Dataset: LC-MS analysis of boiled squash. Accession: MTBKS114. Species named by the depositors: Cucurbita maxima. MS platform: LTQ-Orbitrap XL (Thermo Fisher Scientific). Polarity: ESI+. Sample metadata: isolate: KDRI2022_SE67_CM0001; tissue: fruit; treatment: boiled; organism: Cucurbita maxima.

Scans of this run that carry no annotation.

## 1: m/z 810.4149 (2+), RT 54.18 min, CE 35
'1222.463' '5'; '1221.445' '10'; '1165.537' '10'; '1164.471' '25'; '1066.499' '3'; '1065.400' '10'; '994.328' '5'; '802.108' '5'; '801.508' '2'; '793.669' '6'; '792.987' '5'; '788.542' '3'; '787.837' '14'; '736.453' '100'; '727.655' '5'; '723.027' '4'; '722.370' '10'; '679.959' '57'; '671.268' '4'; '665.987' '15'; '456.288' '3'; '308.218' '3'

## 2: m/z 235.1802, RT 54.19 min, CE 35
'87.086' '5'; '86.042' '100'

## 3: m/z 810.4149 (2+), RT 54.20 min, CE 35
'1358.573' '2'; '1222.464' '3'; '1221.527' '11'; '1165.491' '7'; '1164.516' '24'; '1066.437' '3'; '1065.385' '11'; '994.339' '5'; '801.651' '7'; '793.146' '8'; '788.489' '5'; '787.878' '14'; '736.431' '100'; '727.675' '6'; '723.006' '4'; '722.377' '12'; '679.983' '49'; '671.016' '2'; '666.070' '13'; '439.229' '2'; '308.197' '3'

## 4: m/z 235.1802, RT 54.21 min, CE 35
'87.034' '5'; '86.042' '100'

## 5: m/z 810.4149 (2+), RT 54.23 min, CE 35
'1222.487' '4'; '1221.444' '12'; '1165.597' '8'; '1164.476' '23'; '1136.592' '2'; '1066.561' '3'; '1065.415' '8'; '994.455' '4'; '801.656' '7'; '793.698' '5'; '792.874' '4'; '787.995' '17'; '736.416' '100'; '727.675' '6'; '723.005' '4'; '722.338' '11'; '680.425' '11'; '679.783' '41'; '671.128' '2'; '666.018' '15'; '439.111' '2'; '308.246' '3'

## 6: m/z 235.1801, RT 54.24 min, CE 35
'87.019' '5'; '86.041' '100'

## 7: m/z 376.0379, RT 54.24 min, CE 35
'308.917' '7'; '307.959' '100'

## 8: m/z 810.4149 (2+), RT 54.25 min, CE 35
'1222.538' '3'; '1221.541' '10'; '1165.528' '7'; '1164.442' '24'; '1065.377' '8'; '994.588' '4'; '801.675' '6'; '793.530' '5'; '792.688' '2'; '788.011' '16'; '736.468' '100'; '727.665' '4'; '722.509' '12'; '680.388' '10'; '679.759' '42'; '666.024' '14'; '308.180' '2'

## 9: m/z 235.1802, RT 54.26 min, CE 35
'87.002' '5'; '86.027' '100'

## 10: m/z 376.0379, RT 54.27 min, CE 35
'309.009' '7'; '307.950' '100'

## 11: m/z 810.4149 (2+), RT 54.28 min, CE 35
'1222.516' '4'; '1221.479' '9'; '1165.430' '9'; '1164.495' '23'; '1136.508' '2'; '1065.408' '11'; '994.427' '5'; '801.679' '8'; '793.890' '2'; '793.050' '9'; '788.153' '18'; '736.480' '100'; '728.117' '4'; '727.404' '3'; '722.628' '13'; '680.401' '12'; '679.782' '42'; '666.009' '13'; '538.387' '2'; '456.329' '2'; '308.211' '3'

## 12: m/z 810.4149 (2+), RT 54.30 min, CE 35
'1358.582' '3'; '1222.555' '3'; '1221.506' '13'; '1165.519' '8'; '1164.450' '26'; '1066.599' '4'; '1065.362' '9'; '994.403' '5'; '801.689' '8'; '793.077' '6'; '788.027' '19'; '736.456' '100'; '727.783' '6'; '722.549' '17'; '679.929' '51'; '665.920' '12'; '456.244' '2'; '439.089' '2'; '308.114' '2'

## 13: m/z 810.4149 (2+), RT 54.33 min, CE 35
'1222.560' '5'; '1221.497' '12'; '1165.551' '7'; '1164.455' '27'; '1065.372' '12'; '994.404' '5'; '801.665' '7'; '793.454' '7'; '792.785' '3'; '787.999' '18'; '736.466' '100'; '727.824' '6'; '722.504' '16'; '679.963' '55'; '666.051' '16'; '456.173' '2'; '308.123' '3'

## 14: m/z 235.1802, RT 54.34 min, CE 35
'87.102' '5'; '86.037' '100'

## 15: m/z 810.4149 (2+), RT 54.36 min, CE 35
'1222.506' '4'; '1221.547' '12'; '1165.471' '7'; '1164.440' '24'; '1066.530' '3'; '1065.389' '9'; '994.421' '6'; '802.078' '3'; '801.387' '3'; '793.155' '10'; '787.986' '20'; '736.467' '100'; '727.662' '4'; '722.907' '6'; '722.286' '10'; '679.958' '51'; '666.034' '18'; '308.190' '3'

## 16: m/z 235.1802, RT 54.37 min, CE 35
'87.032' '5'; '86.040' '100'

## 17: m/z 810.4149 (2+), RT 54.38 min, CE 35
'1222.550' '3'; '1221.549' '11'; '1165.626' '7'; '1164.478' '25'; '1136.609' '3'; '1066.489' '3'; '1065.396' '9'; '994.373' '6'; '802.034' '4'; '801.382' '2'; '793.457' '6'; '792.670' '3'; '788.411' '5'; '787.795' '13'; '736.477' '100'; '727.640' '4'; '722.531' '13'; '679.957' '53'; '665.994' '14'; '555.317' '2'; '308.179' '2'

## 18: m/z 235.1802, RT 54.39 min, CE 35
'87.106' '6'; '86.025' '100'

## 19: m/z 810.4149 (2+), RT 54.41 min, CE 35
'1358.481' '3'; '1222.490' '3'; '1221.536' '12'; '1165.490' '7'; '1164.488' '28'; '1066.617' '2'; '1065.455' '11'; '994.345' '5'; '801.712' '9'; '793.182' '7'; '787.998' '18'; '736.490' '100'; '727.634' '6'; '722.517' '15'; '680.406' '13'; '679.774' '44'; '671.149' '3'; '665.996' '16'; '538.156' '2'; '456.211' '2'; '439.147' '2'; '308.123' '3'

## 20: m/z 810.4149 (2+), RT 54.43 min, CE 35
'1222.621' '3'; '1221.550' '11'; '1165.500' '8'; '1164.450' '24'; '1066.400' '2'; '1065.373' '9'; '994.382' '4'; '801.685' '7'; '793.567' '4'; '792.893' '4'; '787.953' '18'; '736.467' '100'; '728.127' '3'; '727.354' '3'; '722.466' '14'; '679.968' '53'; '671.368' '3'; '665.985' '16'; '456.212' '2'; '308.233' '2'

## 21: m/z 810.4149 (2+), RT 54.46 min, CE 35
'1222.607' '5'; '1221.460' '13'; '1165.461' '7'; '1164.502' '28'; '1065.528' '12'; '994.361' '7'; '801.643' '9'; '793.328' '6'; '792.724' '4'; '788.550' '4'; '787.819' '18'; '736.957' '20'; '736.323' '100'; '727.661' '5'; '722.996' '4'; '722.350' '14'; '680.489' '9'; '679.834' '55'; '671.373' '3'; '666.526' '4'; '665.856' '15'; '308.182' '4'

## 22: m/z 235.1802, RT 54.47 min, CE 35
'87.055' '5'; '86.002' '100'

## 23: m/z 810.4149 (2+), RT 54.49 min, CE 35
'1358.487' '2'; '1222.624' '4'; '1221.501' '11'; '1165.512' '7'; '1164.409' '21'; '1066.391' '3'; '1065.427' '9'; '994.371' '6'; '801.680' '7'; '793.164' '8'; '788.091' '14'; '736.481' '100'; '727.697' '3'; '722.501' '12'; '679.902' '50'; '665.982' '15'; '308.158' '2'

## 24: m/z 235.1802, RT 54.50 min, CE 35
'87.091' '5'; '86.018' '100'

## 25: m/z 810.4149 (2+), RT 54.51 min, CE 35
'1358.601' '2'; '1222.568' '4'; '1221.522' '12'; '1165.542' '7'; '1164.554' '27'; '1066.483' '4'; '1065.401' '9'; '994.359' '6'; '801.676' '7'; '793.688' '3'; '793.036' '7'; '788.401' '7'; '787.753' '11'; '736.495' '100'; '727.769' '5'; '722.553' '15'; '679.939' '58'; '666.394' '5'; '665.754' '11'; '538.224' '2'; '456.120' '2'; '308.139' '3'

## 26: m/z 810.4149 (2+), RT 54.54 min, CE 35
'1358.560' '3'; '1222.636' '3'; '1221.548' '14'; '1165.589' '7'; '1164.436' '29'; '1066.545' '2'; '1065.449' '12'; '994.313' '7'; '801.645' '8'; '793.188' '11'; '788.485' '4'; '787.832' '17'; '736.906' '28'; '736.294' '100'; '727.588' '6'; '722.524' '18'; '681.265' '2'; '679.892' '70'; '666.500' '5'; '665.792' '15'; '456.195' '3'; '308.269' '2'

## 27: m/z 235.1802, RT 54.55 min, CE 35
'87.004' '5'; '86.008' '100'

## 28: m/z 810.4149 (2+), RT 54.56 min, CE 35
'1358.551' '2'; '1222.592' '6'; '1221.451' '15'; '1165.559' '11'; '1164.398' '30'; '1065.419' '14'; '994.509' '7'; '801.643' '12'; '793.409' '10'; '792.655' '5'; '788.083' '26'; '736.904' '30'; '736.285' '100'; '727.551' '7'; '723.088' '3'; '722.381' '16'; '679.924' '73'; '671.369' '3'; '666.001' '21'; '538.339' '3'; '456.173' '3'; '308.205' '3'

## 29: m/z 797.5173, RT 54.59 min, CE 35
'519.319' '100'

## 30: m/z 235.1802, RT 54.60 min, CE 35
'87.088' '5'; '86.026' '100'

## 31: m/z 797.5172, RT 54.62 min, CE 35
'519.302' '100'

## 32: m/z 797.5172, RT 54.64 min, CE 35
'520.323' '24'; '519.272' '100'

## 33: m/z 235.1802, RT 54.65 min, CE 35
'87.023' '5'; '86.005' '100'

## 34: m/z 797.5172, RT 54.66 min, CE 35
'520.239' '24'; '519.311' '100'

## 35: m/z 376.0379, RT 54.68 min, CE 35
'309.079' '6'; '307.922' '100'

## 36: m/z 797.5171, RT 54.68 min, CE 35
'520.286' '23'; '519.313' '100'

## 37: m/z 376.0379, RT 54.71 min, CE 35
'308.965' '8'; '307.976' '100'

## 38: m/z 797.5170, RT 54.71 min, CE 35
'520.290' '20'; '519.304' '100'

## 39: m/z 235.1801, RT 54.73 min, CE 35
'87.089' '5'; '86.016' '100'

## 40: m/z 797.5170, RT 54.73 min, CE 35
'520.323' '24'; '519.276' '100'

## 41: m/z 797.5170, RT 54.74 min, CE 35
'520.313' '37'; '519.311' '100'

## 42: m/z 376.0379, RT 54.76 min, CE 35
'308.907' '5'; '307.933' '100'

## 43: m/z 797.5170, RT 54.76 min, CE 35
'520.273' '23'; '519.306' '100'

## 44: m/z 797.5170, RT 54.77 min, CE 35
'520.309' '27'; '519.368' '100'

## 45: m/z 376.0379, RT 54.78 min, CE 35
'308.986' '5'; '308.017' '100'

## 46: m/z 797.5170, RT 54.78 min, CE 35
'520.307' '22'; '519.299' '100'

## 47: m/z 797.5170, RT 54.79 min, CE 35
'520.307' '34'; '519.303' '100'

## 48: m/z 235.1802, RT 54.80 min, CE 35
'87.053' '5'; '85.992' '100'

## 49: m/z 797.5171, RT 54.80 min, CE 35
'520.304' '22'; '519.278' '100'

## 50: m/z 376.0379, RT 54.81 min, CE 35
'308.972' '2'; '307.993' '100'

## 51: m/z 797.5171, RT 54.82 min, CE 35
'520.323' '34'; '519.344' '100'

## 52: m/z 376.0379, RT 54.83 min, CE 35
'308.891' '7'; '307.970' '100'

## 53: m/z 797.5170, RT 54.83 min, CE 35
'520.356' '20'; '519.367' '100'

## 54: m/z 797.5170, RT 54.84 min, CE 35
'520.326' '33'; '519.340' '100'

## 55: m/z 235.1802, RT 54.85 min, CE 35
'87.091' '6'; '86.007' '100'

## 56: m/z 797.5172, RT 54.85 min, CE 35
'520.257' '25'; '519.311' '100'

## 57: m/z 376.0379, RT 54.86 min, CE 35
'308.898' '5'; '307.956' '100'

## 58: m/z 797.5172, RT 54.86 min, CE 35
'520.307' '41'; '519.280' '100'

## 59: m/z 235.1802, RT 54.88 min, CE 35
'87.035' '5'; '85.992' '100'

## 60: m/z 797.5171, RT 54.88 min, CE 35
'520.346' '20'; '519.349' '100'

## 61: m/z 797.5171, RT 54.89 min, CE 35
'520.293' '33'; '519.354' '100'

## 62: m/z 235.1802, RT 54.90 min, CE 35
'87.050' '5'; '86.045' '100'

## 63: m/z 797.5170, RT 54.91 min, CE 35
'520.336' '23'; '519.316' '100'
